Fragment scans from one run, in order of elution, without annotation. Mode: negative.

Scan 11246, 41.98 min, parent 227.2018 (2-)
59.013 2
125.900 2
127.898 4
166.911 1
227.202 100

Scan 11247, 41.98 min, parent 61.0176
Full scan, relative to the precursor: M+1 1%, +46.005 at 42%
60.988 3
60.993 2
61.018 100

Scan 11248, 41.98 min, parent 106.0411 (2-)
64.019 9
65.014 11
65.998 1
79.030 1
106.041 100

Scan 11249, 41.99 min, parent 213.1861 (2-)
59.013 2
114.936 15
123.902 4
151.113 1
169.123 1
213.186 100

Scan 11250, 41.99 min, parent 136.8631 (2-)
59.013 4
92.977 5
93.035 2
94.981 1
95.050 1
136.863 100

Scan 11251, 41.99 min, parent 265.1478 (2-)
59.013 31
96.960 73
265.148 100

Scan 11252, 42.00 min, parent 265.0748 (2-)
59.013 43
96.960 100

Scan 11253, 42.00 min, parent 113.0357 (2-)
51.642 11
58.029 13
60.628 9
64.739 10
68.995 100
69.034 68
71.025 54
73.074 10
83.025 16
85.029 24
86.025 70
95.050 13
113.036 89
115.239 11

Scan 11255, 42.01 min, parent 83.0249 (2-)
65.014 10
65.998 3
68.001 7
81.034 1
83.025 100
98.137 1
100.192 1

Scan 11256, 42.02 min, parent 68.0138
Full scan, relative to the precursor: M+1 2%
50.003 55
68.014 100

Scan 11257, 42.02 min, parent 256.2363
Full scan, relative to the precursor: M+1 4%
256.237 100

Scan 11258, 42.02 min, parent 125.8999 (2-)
125.900 100
126.056 1

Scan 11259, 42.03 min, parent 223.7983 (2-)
123.902 100
125.900 90
223.798 30

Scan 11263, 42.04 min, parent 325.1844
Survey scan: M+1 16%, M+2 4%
183.012 6
325.185 100

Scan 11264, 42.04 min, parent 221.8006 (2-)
123.902 100
221.801 15

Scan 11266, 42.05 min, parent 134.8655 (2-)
134.866 100
135.045 1

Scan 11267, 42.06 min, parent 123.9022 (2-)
74.100 1
82.041 1
123.902 100

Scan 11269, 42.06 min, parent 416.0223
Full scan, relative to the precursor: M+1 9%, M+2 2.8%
59.013 100

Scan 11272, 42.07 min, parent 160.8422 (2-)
116.918 1
123.902 1
125.900 3
145.891 2
160.842 100

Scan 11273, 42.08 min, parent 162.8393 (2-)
119.050 2
162.839 100

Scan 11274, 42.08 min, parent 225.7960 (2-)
123.902 28
125.900 100
127.897 26
225.796 25

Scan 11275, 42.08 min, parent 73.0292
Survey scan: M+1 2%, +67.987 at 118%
62.546 1
66.909 1
69.913 1
73.029 100

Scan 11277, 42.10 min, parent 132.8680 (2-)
132.868 100

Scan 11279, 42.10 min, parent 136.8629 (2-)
59.013 5
59.861 1
92.977 5
93.034 1
94.981 1
136.863 100

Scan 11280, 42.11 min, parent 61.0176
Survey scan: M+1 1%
61.018 100

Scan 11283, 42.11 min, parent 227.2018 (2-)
59.013 5
125.900 21
127.897 24
141.719 1
166.911 2
166.984 2
227.202 100
244.961 1

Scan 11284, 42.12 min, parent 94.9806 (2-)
76.970 100
94.981 49

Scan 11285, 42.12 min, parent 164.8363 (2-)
82.041 1
102.761 1
121.066 1
123.057 1
143.468 1
149.010 9
150.032 5
164.836 100

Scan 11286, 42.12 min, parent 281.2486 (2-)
56.758 1
60.520 1
61.689 1
73.997 1
136.917 1
153.257 1
171.008 1
175.278 1
201.433 1
202.887 1
213.539 1
226.648 1
254.524 1
281.249 100

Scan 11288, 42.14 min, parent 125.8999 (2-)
71.434 1
125.900 100

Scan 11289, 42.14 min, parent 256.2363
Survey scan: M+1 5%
219.846 4
256.237 100

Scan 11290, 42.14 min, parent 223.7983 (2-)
123.902 100
125.900 88
223.798 28

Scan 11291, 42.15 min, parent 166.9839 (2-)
138.953 6
148.973 85
166.984 100

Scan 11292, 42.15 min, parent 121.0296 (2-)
61.071 1
69.876 1
78.967 3
89.943 1
90.426 1
91.633 2
93.035 5
101.365 1
116.201 1
121.030 100
122.918 1
126.740 1
137.282 1
137.440 1

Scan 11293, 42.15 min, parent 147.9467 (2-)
103.957 100
147.947 5

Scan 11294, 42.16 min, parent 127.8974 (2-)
57.034 1
58.029 1
59.133 1
67.290 1
76.130 1
79.071 1
86.025 6
102.370 1
103.821 1
106.909 1
121.569 1
127.897 100
135.774 1

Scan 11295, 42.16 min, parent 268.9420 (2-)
164.931 51
166.911 100
182.942 13
184.921 33
208.921 73
226.932 90

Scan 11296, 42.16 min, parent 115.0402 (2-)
59.013 18
71.014 4
71.050 100
73.040 13
97.029 15
115.040 62

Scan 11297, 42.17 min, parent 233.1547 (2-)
59.013 100
188.986 6
233.155 44

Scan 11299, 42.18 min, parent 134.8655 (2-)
134.866 100
135.045 1

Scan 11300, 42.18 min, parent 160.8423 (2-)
145.891 1
160.842 100

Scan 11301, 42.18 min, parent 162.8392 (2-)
119.050 1
162.839 100

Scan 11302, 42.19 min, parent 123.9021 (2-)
123.902 100

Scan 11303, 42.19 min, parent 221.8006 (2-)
123.902 100
221.801 16

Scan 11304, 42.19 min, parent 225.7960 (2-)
123.902 29
125.900 100
127.897 29
225.796 24

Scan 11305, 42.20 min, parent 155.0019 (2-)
59.013 39
83.101 25
84.538 23
93.519 25
93.853 23
95.050 39
96.960 25
111.045 29
111.081 47
112.945 24
135.528 23
139.892 49
166.865 27
172.958 100

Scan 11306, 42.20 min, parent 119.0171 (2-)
60.975 3
76.970 40
94.981 13
101.007 4
117.002 3
119.017 100
137.028 3

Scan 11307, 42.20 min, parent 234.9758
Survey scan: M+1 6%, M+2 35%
59.013 100
131.973 10
134.866 5
175.963 7

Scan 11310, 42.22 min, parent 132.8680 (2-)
115.004 1
132.868 100

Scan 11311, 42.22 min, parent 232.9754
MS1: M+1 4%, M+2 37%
59.013 100
188.986 6

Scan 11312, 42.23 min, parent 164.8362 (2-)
149.010 1
150.032 1
164.836 100

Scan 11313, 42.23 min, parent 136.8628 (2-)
59.013 6
59.860 1
92.977 6
93.035 1
94.981 1
136.863 100

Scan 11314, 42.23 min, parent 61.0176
60.993 1
61.018 100

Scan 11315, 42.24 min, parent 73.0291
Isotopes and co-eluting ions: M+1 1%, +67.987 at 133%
51.899 1
73.029 100

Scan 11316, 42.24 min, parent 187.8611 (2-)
61.988 16
141.868 100
159.879 26
187.861 5

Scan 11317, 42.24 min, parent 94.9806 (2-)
76.970 100
94.981 72

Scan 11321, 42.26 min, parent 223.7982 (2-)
123.902 100
125.900 85
223.798 27

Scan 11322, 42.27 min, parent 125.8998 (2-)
71.436 1
125.900 100

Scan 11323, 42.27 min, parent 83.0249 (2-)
65.014 8
65.998 1
68.001 8
70.363 1
76.835 1
83.025 100
101.161 1
104.703 1

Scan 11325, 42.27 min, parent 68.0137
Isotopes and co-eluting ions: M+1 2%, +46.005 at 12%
50.003 58
53.636 3
55.109 4
61.981 3
62.584 4
68.014 100

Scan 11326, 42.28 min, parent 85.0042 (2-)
50.297 49
53.555 49
58.100 61
64.563 50
74.239 58
75.148 53
75.858 57
80.032 53
80.471 49
82.292 74
87.999 50
91.633 100
99.427 56

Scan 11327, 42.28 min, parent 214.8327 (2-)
114.936 100
116.935 52
123.902 17
125.900 23
214.833 23

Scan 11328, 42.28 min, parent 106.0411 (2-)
51.270 3
57.619 4
60.224 4
64.019 6
67.135 4
70.529 3
76.710 4
91.633 8
91.883 4
106.041 100
118.134 5

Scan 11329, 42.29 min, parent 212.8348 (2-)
114.936 100
123.902 27
212.835 13

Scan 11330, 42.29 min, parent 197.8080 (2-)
160.842 40
162.839 100
179.983 4
197.808 59

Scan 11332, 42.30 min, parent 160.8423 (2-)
160.842 100
160.893 2
160.914 1

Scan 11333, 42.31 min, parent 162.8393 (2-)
162.839 100
162.894 3

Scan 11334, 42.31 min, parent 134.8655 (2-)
134.866 100
135.045 1

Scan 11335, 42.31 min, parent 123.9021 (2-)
123.902 100

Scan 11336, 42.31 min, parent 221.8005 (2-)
123.902 100
221.801 16

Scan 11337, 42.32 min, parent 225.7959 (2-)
123.902 29
125.900 100
127.897 26
225.796 20

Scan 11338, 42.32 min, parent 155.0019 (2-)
59.013 18
59.206 12
70.317 12
79.573 12
80.263 14
90.734 13
94.925 13
111.081 13
113.061 28
137.061 27
139.892 100
144.666 12
145.159 13
172.958 21

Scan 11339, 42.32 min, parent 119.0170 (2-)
60.975 3
76.970 37
94.981 13
101.006 4
117.002 2
119.017 100
137.028 2

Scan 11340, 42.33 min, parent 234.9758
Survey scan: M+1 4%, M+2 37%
59.013 100
131.973 10
134.865 9
136.863 4
175.963 6

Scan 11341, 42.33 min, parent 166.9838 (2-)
138.953 5
148.973 85
166.984 100
184.995 6

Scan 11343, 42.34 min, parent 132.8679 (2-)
132.868 100
132.929 1

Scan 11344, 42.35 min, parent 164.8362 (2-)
91.634 1
164.836 100

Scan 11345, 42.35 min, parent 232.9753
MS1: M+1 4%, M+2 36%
59.013 100
188.986 6

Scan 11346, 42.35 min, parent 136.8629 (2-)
59.013 6
92.977 5
93.035 1
94.980 1
136.863 100

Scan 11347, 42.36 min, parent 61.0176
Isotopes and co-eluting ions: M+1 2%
61.018 100

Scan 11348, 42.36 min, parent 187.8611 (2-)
61.988 16
141.868 100
159.879 28
187.861 5

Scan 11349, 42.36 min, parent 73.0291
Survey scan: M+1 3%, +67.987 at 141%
68.968 1
73.029 100

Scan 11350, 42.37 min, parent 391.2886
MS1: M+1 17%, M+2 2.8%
59.013 100

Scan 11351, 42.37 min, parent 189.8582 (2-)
61.988 21
143.865 100
161.876 33
189.858 6

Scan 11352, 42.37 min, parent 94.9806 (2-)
76.970 100
94.981 49

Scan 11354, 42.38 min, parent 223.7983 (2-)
123.902 100
125.900 89
223.798 26

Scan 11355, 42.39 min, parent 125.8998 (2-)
71.434 1
125.900 100

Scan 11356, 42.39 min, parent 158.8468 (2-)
59.013 2
83.050 3
83.263 1
97.066 5
112.245 1
114.920 20
115.077 2
123.902 1
140.019 1
143.890 4
158.847 100

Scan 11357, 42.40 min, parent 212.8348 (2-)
114.936 100
123.902 30
212.835 13

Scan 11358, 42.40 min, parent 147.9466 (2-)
103.957 100
147.947 5

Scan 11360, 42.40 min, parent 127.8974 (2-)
52.453 1
54.426 1
64.628 1
69.104 1
74.660 1
80.556 1
80.894 1
82.030 1
86.025 8
95.034 1
95.228 1
97.646 1
127.897 100
134.744 1

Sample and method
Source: Mus musculus
Mass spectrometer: Thermo Exactive Plus Orbitrap
Run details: material: bone marrow-derived macrophages; treatment: medium control (no LPS, complete medium); method: HILIC, negative mode; time: 9 h; genotype: wild type; chromatography: HILIC; XBridge BEH Amide (150 x 2.1mm, 2.5um)
Data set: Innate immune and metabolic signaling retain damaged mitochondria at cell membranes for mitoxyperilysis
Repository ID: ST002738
